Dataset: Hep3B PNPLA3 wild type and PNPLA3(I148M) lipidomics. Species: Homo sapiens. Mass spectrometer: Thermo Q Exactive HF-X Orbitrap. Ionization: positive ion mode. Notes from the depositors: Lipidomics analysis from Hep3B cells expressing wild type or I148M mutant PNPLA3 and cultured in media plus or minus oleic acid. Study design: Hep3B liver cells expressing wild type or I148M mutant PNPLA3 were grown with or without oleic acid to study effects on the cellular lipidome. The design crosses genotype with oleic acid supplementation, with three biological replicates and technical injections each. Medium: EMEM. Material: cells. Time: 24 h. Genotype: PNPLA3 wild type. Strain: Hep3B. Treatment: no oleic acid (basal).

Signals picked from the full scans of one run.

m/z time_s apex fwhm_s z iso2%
790.537 660 1.9e8 10 1 14
1464.099 660 7.7e7 9 1 44
1522.083 660 2.1e7 8 1 56
754.535 660 2.0e7 24 1 -
649.519 660 7.2e6 8 - -
928.590 663 2.1e7 6 1 23
651.535 663 1.5e7 5 1 -
1491.118 663 1.3e7 14 1 -
782.569 666 1.7e9 12 1 14
1514.115 666 5.3e7 12 1 55
1564.130 666 2.6e7 8 1 50
1490.116 666 1.4e7 28 - -
1541.135 667 1.4e7 16 - -
804.550 667 1.1e7 11 1 -
752.522 668 9.1e6 7 1 -
854.575 669 7.5e6 11 1 -
1540.130 670 1.6e7 15 - -
577.519 670 1.1e7 8 - -
690.506 670 1.1e8 8 1 10
549.487 670 1.1e7 8 1 -
603.534 670 7.0e6 10 1 19
1422.052 670 6.9e6 8 1 50
1542.141 671 8.8e6 33 - -
808.584 672 3.2e8 13 1 15
836.543 675 1.5e8 8 1 14
1522.083 675 1.1e7 10 1 -
651.534 675 7.9e6 7 1 -
716.522 676 6.8e7 10 1 11
811.594 676 9.6e6 14 - -
1576.055 676 9.1e6 7 1 56
705.590 677 2.9e7 10 1 13
1472.068 677 1.9e7 11 1 43
599.503 677 4.8e7 8 1 10
1480.036 677 3.8e7 6 1 44
1548.100 677 7.4e6 10 1 -
740.522 678 8.6e8 8 1 12
1498.084 679 2.3e7 7 1 42
1506.052 680 2.0e7 6 1 51
762.527 681 3.5e7 26 1 13
551.503 682 8.9e6 7 1 -
1627.079 682 8.2e6 5 1 51
758.569 683 1.3e9 18 1 12
904.590 683 2.3e8 6 1 17
627.534 683 2.0e8 7 1 12
887.563 683 7.5e7 7 1 18
1645.125 683 8.5e6 7 1 42
1653.095 684 2.1e7 6 1 49
1524.099 684 1.8e7 11 1 49
766.537 685 5.3e8 10 1 13
625.518 685 2.4e7 10 1 -
758.632 685 1.3e7 10 - -
1532.068 685 1.3e7 9 1 50
1516.133 686 1.8e7 13 1 44
577.518 688 4.4e7 12 1 12
758.488 688 8.9e6 18 - -
758.504 688 7.1e6 19 - -
930.605 689 1.0e7 5 1 18
653.549 689 7.1e6 7 1 -
792.551 690 3.6e7 8 1 15
780.551 691 2.0e7 20 1 -
716.522 692 1.9e8 8 1 11
663.453 693 2.4e7 13 1 13
575.503 693 1.4e7 8 1 -
680.479 693 1.2e7 10 1 13
603.534 694 8.5e6 10 1 13
717.587 695 1.5e7 13 1 -
812.543 697 2.0e8 9 1 14
770.569 697 1.5e7 13 1 -
742.537 698 1.7e8 10 1 12
601.518 698 1.1e7 8 1 -
820.584 700 1.0e7 10 - -
748.527 701 1.1e7 7 - -
838.558 702 7.2e7 9 1 16
796.584 702 1.4e7 13 1 14
720.553 704 1.9e8 11 1 11
816.574 705 7.1e6 6 1 16
778.537 706 1.3e7 8 1 -
753.613 707 7.8e8 13 1 12
752.606 707 4.8e7 12 - -
775.594 707 1.6e7 16 1 12
754.536 707 1.2e7 13 1 -
834.600 708 2.6e7 16 1 -
788.543 709 2.7e7 10 1 14
1537.191 709 7.7e6 10 1 50
784.584 711 6.0e8 16 1 14
746.569 713 5.1e8 18 1 12
808.584 713 1.8e8 15 1 -
711.566 714 2.0e7 7 1 11
810.599 717 1.4e8 20 1 13
792.552 717 1.4e7 13 1 -
742.538 717 7.5e7 8 1 12
772.584 719 1.0e8 36 1 13
704.522 719 2.6e7 10 1 -
766.538 720 3.2e8 9 1 -
906.606 720 3.0e7 6 1 13
629.550 720 2.3e7 6 1 12
625.519 720 1.5e7 7 1 -
889.579 720 8.7e6 6 1 18
768.550 724 8.7e7 12 1 13
796.584 725 4.0e7 16 1 -
730.538 725 2.8e7 9 1 -
822.600 725 1.2e7 17 1 16
724.527 726 8.3e6 8 1 11
780.552 729 2.1e7 13 1 -
754.537 730 9.3e7 8 1 -
520.509 730 5.1e7 7 1 8
538.519 730 4.5e7 8 1 7
560.501 730 1.9e7 7 1 8
750.543 730 1.3e7 10 1 9
838.558 734 1.2e7 11 1 18
814.559 735 7.3e7 11 1 14
701.618 739 1.4e7 29 1 15
685.624 740 8.1e6 32 - -
798.600 741 2.3e7 16 1 13
730.538 744 8.9e6 8 1 -
768.590 745 7.8e6 12 1 13
794.605 745 1.2e7 11 1 -
860.616 746 1.4e7 6 1 -
731.606 747 1.2e8 8 1 11
834.600 748 1.1e8 7 1 -
836.614 749 8.0e7 9 1 16
756.551 749 2.6e7 7 1 -
742.537 749 2.1e7 8 1 17
740.421 749 6.8e6 5 - -
734.569 751 1.7e9 9 1 12
1468.131 751 2.7e7 6 1 48
906.606 752 1.1e7 6 1 18
629.550 753 9.8e6 7 1 12
1494.146 753 5.2e7 9 1 46
818.568 753 8.4e6 6 1 -
862.630 753 8.1e6 14 1 -
754.483 757 7.0e6 10 - -
792.553 758 1.5e8 8 1 16
760.584 759 3.0e9 17 1 13
1520.162 759 8.7e7 12 1 47
1552.130 759 1.6e7 8 1 65
692.522 761 8.2e6 8 1 -
1546.177 763 1.7e7 15 1 58
840.574 763 1.3e7 10 1 17
786.600 767 4.6e8 21 1 13
605.550 767 7.0e6 9 1 -
1478.115 767 1.8e7 10 1 46
718.537 768 2.7e8 9 1 12
577.519 768 2.4e7 8 1 -
757.621 769 1.6e7 14 1 12
1504.130 769 1.1e7 11 1 49
983.874 770 3.8e7 6 1 24
837.619 772 1.7e7 29 1 -
808.582 772 7.8e6 18 1 -
744.553 773 2.0e8 10 1 15
603.534 773 1.1e7 10 1 -
836.615 775 3.0e7 29 - -
810.600 776 3.2e8 17 1 -
1512.099 776 7.1e6 7 1 52
1528.131 780 1.6e7 10 1 53
1578.146 780 8.2e6 10 1 74
768.553 781 1.5e9 9 1 13
1536.099 781 1.2e8 7 1 45
627.534 781 7.5e7 8 1 11
762.365 781 7.5e6 9 - -
774.815 781 7.3e6 9 - -
790.561 784 2.2e7 16 - -
794.567 787 8.8e7 7 1 14
605.550 787 1.3e7 12 1 12
791.564 787 1.1e7 16 1 -
748.585 788 5.9e7 17 1 12
782.567 791 2.1e7 28 1 -
786.600 794 4.1e8 21 1 13
744.553 795 1.9e8 8 1 13
603.534 795 1.2e7 9 1 -
766.535 795 7.6e6 9 1 -
808.582 799 2.4e7 20 1 -
758.222 800 1.0e7 14 - -
759.222 800 8.2e6 7 1 37
756.553 804 9.1e6 10 1 -
776.559 804 9.1e6 7 1 19
563.464 808 1.6e7 6 1 9
1103.940 808 1.0e7 5 1 24
1155.971 813 7.1e6 8 1 32
584.525 814 1.4e7 10 1 11
589.480 815 2.0e7 11 1 9
634.540 815 1.4e7 6 1 11
639.495 815 1.3e7 8 1 10
313.273 815 7.1e6 11 1 -
660.556 817 1.0e7 10 1 12
665.511 817 7.1e6 11 1 -
800.616 818 3.3e7 19 1 15
610.540 818 1.3e7 7 1 9
794.569 819 1.8e7 8 1 -
615.496 819 1.5e7 9 1 8
758.569 819 1.0e7 18 1 -
774.600 820 1.1e8 23 1 13
770.569 820 9.1e7 8 1 14
732.553 820 2.9e7 12 1 -
812.616 821 9.5e7 19 - -
814.622 821 1.4e7 18 1 -
796.582 821 1.2e7 17 1 -
838.631 823 1.9e7 22 1 18
813.619 824 5.1e7 18 - -
834.598 824 7.6e6 16 1 -
752.559 830 1.5e7 7 1 12
588.532 834 7.9e6 7 1 11
615.496 835 1.8e7 7 1 9
548.540 835 1.1e7 6 1 -
566.550 835 1.1e7 6 1 9
610.540 836 1.0e7 6 1 11
636.556 837 7.4e6 8 1 12
641.511 838 9.0e6 8 1 11
746.605 841 1.5e7 28 - -
796.585 847 3.1e7 7 1 14
747.609 847 7.0e6 28 1 -
770.569 850 4.7e7 7 1 -
785.653 857 2.9e7 12 1 14
610.540 858 1.3e7 5 1 9
822.600 859 2.5e7 7 1 17
759.637 860 4.8e7 22 1 14
720.554 862 9.4e6 9 1 13
864.647 862 8.9e6 22 1 16
772.585 863 2.4e7 9 1 -
784.583 863 1.7e7 18 1 -
762.600 864 2.4e8 17 1 13
815.635 864 4.2e7 20 1 7
811.668 867 9.6e7 13 1 14
814.631 867 8.2e7 18 - -
768.551 867 7.7e6 12 1 -
746.569 868 1.9e8 9 1 12
605.550 870 1.3e7 9 1 -
788.616 871 5.0e8 23 1 14
823.603 872 9.4e6 8 - -
810.598 873 3.4e7 26 1 -
832.240 874 1.8e7 12 1 70
565.566 880 6.8e6 21 1 8
796.584 882 2.8e7 7 1 18
785.653 884 6.3e7 15 1 14
838.631 888 7.4e6 19 1 -
1134.787 897 7.8e6 7 1 28
799.668 906 3.0e7 16 1 14
591.496 908 2.2e7 7 1 8
551.503 908 2.0e7 6 1 8
1160.002 908 1.1e7 6 1 34
1281.840 908 7.7e6 6 1 32
313.273 908 5.1e7 7 1 2
586.540 908 3.6e7 6 1 10
1186.018 908 1.3e7 8 1 38
1181.063 908 7.6e6 6 1 36
612.556 910 7.1e7 8 1 10
577.519 910 2.6e7 7 1 9
1108.771 910 1.4e7 6 1 24
339.289 911 4.0e7 8 1 3
617.511 911 3.1e7 11 1 11
1212.034 911 1.2e7 7 1 33
603.534 911 1.1e7 7 1 9
633.485 911 9.3e6 11 1 13
638.572 912 4.5e7 7 1 10
643.527 913 1.7e7 7 1 -
662.572 916 3.1e7 6 1 12
667.527 916 1.9e7 6 1 11
683.501 916 7.2e6 6 1 16
773.653 923 1.2e7 23 1 14
780.590 928 8.6e6 7 1 11
906.259 934 1.3e7 8 1 80
646.613 941 2.3e7 6 1 13
628.602 941 2.1e7 5 1 14
668.594 941 2.0e7 6 1 13
799.669 942 1.7e7 18 1 16
810.681 942 1.6e7 6 1 14
835.666 947 2.0e7 11 1 15
813.684 948 2.2e8 15 1 15
774.601 949 1.0e7 7 1 -
620.597 953 1.7e7 5 1 11
602.587 953 1.5e7 5 1 19
642.579 953 1.3e7 7 1 11
784.666 954 2.0e7 6 1 15
787.669 962 1.0e8 21 1 14
809.650 962 7.9e6 19 1 15
816.647 969 1.5e7 27 1 14
790.631 969 1.1e7 18 1 11
656.595 969 7.4e6 6 1 18
824.616 970 2.6e7 5 1 16
810.685 970 7.3e6 5 1 18
813.684 980 1.2e8 18 1 19
835.666 980 9.2e6 11 1 18
980.278 980 7.2e6 6 1 92
1136.803 988 2.3e7 5 1 26
666.603 989 7.2e6 7 1 -
619.527 992 1.5e7 6 1 9
1216.065 992 8.9e6 5 1 34
798.681 992 8.4e6 6 1 15
579.534 992 7.3e6 4 1 7
614.571 992 1.6e7 5 1 8
341.305 992 1.1e7 5 1 4
634.613 992 8.5e6 4 1 15
640.587 993 1.4e7 5 1 10
645.542 993 1.0e7 12 1 10
670.611 1001 3.1e7 6 1 12
648.629 1002 4.8e7 5 1 12
630.618 1002 3.7e7 5 1 18
692.666 1002 8.1e6 5 1 11
967.880 1006 1.4e7 7 1 26
801.684 1008 3.8e7 18 1 14
606.618 1011 1.0e7 5 1 10
622.613 1012 2.4e7 6 1 10
644.595 1012 1.8e7 6 1 10
604.603 1013 2.2e7 5 1 -
812.697 1024 5.7e7 5 1 15
794.686 1024 1.6e7 5 1 14
834.679 1024 1.5e7 5 1 14
632.630 1024 7.5e6 7 1 12
648.629 1027 6.3e7 5 1 12
630.618 1027 5.3e7 5 1 -
670.610 1027 3.5e7 5 1 12
692.666 1027 9.6e6 5 1 12
841.715 1027 8.2e6 17 1 17
852.646 1037 1.7e7 6 1 18
815.700 1040 1.8e8 15 1 15
967.880 1040 3.1e7 7 1 26
837.681 1040 1.4e7 11 1 14
658.611 1046 1.1e7 7 1 10
618.618 1046 1.1e7 7 1 -
636.629 1047 1.2e7 8 1 12
1266.131 1049 1.1e7 5 1 40
1283.157 1049 7.1e6 6 1 39
650.644 1073 1.1e8 4 1 11
632.634 1073 9.8e7 4 1 22
672.626 1073 4.2e7 7 1 11
694.682 1073 1.1e7 7 1 10
812.655 1091 9.5e6 6 1 16
1414.974 1098 1.6e7 9 1 40
738.660 1101 7.5e6 9 1 17
1440.990 1105 2.3e7 10 1 41
882.733 1110 4.7e7 5 1 22
1467.005 1111 1.5e7 8 1 47
636.665 1116 1.2e7 5 1 11
764.676 1116 8.4e6 13 1 16
678.675 1120 7.6e6 8 1 14
1416.990 1124 2.7e7 10 1 40
790.691 1124 1.2e7 10 1 18
866.723 1124 1.4e7 7 1 -
840.707 1125 1.8e7 5 1 -
1443.005 1128 4.5e7 10 1 43
942.754 1133 8.9e6 4 1 -
1469.021 1134 3.3e7 9 1 43
842.723 1138 1.4e7 9 1 -
816.707 1139 2.2e7 6 1 -
790.692 1141 9.7e6 6 1 -
797.662 1143 1.3e7 18 1 18
792.707 1144 1.2e8 17 1 20
521.456 1144 1.1e7 5 1 -
766.692 1145 1.8e8 7 1 16
740.676 1145 7.8e7 5 1 13
771.647 1145 1.9e7 8 1 14
495.440 1145 1.1e7 5 1 7
745.627 1145 7.2e6 5 1 15
918.754 1146 9.1e6 6 1 -
968.770 1147 1.1e7 5 1 35
1419.005 1149 1.3e7 13 1 -
1445.020 1150 4.1e7 10 1 39
868.738 1152 4.8e7 6 1 -
842.722 1152 4.5e7 5 1 -
1471.036 1156 4.2e7 10 1 43
907.727 1157 1.7e7 5 1 23
880.717 1157 1.4e8 4 1 21
863.690 1157 4.4e7 4 1 21
885.672 1157 1.1e7 5 1 27
944.769 1159 2.0e7 5 1 28
970.785 1160 1.0e7 8 1 35
844.738 1162 6.2e7 11 1 -
806.723 1163 4.4e7 10 1 18
823.678 1163 7.4e6 13 1 -
818.723 1164 7.7e7 10 1 -
780.707 1164 6.0e7 6 1 16
921.772 1164 3.0e7 12 - -
868.738 1164 1.3e8 5 1 -
894.754 1164 1.2e8 7 1 -
754.691 1164 1.9e7 6 1 15
873.693 1164 1.1e7 5 1 -
899.709 1165 9.8e6 7 1 -
832.738 1169 1.9e7 17 1 -
946.785 1169 1.5e7 12 1 -
882.754 1170 8.8e6 13 1 -
920.769 1171 3.7e7 13 - -
1447.035 1176 1.3e7 10 1 41
875.709 1176 1.2e7 6 1 19
849.694 1176 1.1e7 4 1 -
1473.050 1176 9.2e6 9 1 38
870.754 1177 1.3e8 6 1 22
844.738 1177 1.0e8 4 1 -
896.769 1177 7.5e7 7 1 28
825.694 1179 2.4e7 17 1 17
876.764 1179 7.9e6 16 1 28
575.503 1180 1.8e7 6 1 -
1623.443 1180 1.8e7 9 1 61
820.738 1181 7.2e8 11 1 19
521.456 1181 4.8e7 7 1 -
1597.427 1181 3.6e7 6 1 62
908.769 1181 1.4e7 5 1 -
815.652 1181 8.1e6 8 1 22
794.723 1182 1.1e9 6 1 16
549.487 1182 6.2e7 7 1 -
523.472 1182 4.9e7 5 1 9
